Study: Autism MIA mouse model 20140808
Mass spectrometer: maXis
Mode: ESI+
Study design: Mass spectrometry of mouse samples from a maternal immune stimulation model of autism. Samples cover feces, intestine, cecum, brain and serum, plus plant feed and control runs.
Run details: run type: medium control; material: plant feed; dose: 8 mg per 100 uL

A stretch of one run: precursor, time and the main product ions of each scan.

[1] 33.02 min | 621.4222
less abundant [8 to 33%]: 328.201,441.702,302.175,324.092,329.222,169.172,343.144,437.868,55.922. abundant [over 33%]: 621.415.

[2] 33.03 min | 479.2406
abundant [over 33%]: 354.369,459.326,393.012,156.015,446.984,368.888,462.300,450.224,463.273,457.405.

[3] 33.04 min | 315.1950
less abundant [8 to 33%]: 135.083,221.006,277.228,313.184,224.915,264.997,214.884,268.910,201.078. abundant [over 33%]: 315.196.

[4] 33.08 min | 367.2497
less abundant [8 to 33%]: 327.203,365.161,304.843,186.093,135.126,222.983,129.026,146.098,311.319. abundant [over 33%]: 367.246.

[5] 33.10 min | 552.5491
abundant [over 33%]: 552.542,170.154,196.061,312.323,174.097,376.903,401.307,392.160,209.118,537.167.

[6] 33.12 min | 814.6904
less abundant [8 to 33%]: 682.868,361.166,283.013,569.446,104.109,371.183,797.960,361.026,554.410. abundant [over 33%]: 184.073.

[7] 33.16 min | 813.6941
less abundant [8 to 33%]: 198.974,470.286,360.245,792.940,811.507,189.166,124.998. abundant [over 33%]: 184.074,91.013,498.757.

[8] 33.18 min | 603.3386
less abundant [8 to 33%]: 309.123,338.203,440.185,420.061,178.815,181.166,226.948. abundant [over 33%]: 603.341,441.279,423.270.

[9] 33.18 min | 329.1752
abundant [over 33%]: 301.148,327.192,310.160,265.149,316.064,301.705,135.120,98.977,212.979,277.216.

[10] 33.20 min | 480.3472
less abundant [8 to 33%]: 417.373,240.098,181.025,402.232,405.021,318.157,331.321. abundant [over 33%]: 480.346,251.161,137.062.

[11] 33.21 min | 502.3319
abundant [over 33%]: 166.057,184.069,482.226,499.388,495.237,497.151,497.235,292.031,403.214,442.362.

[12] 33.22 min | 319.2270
low abundance [up to 8%]: 278.219,196.039. less abundant [8 to 33%]: 301.210,148.040,251.970,309.094,207.921,168.020,308.099. abundant [over 33%]: 319.223.
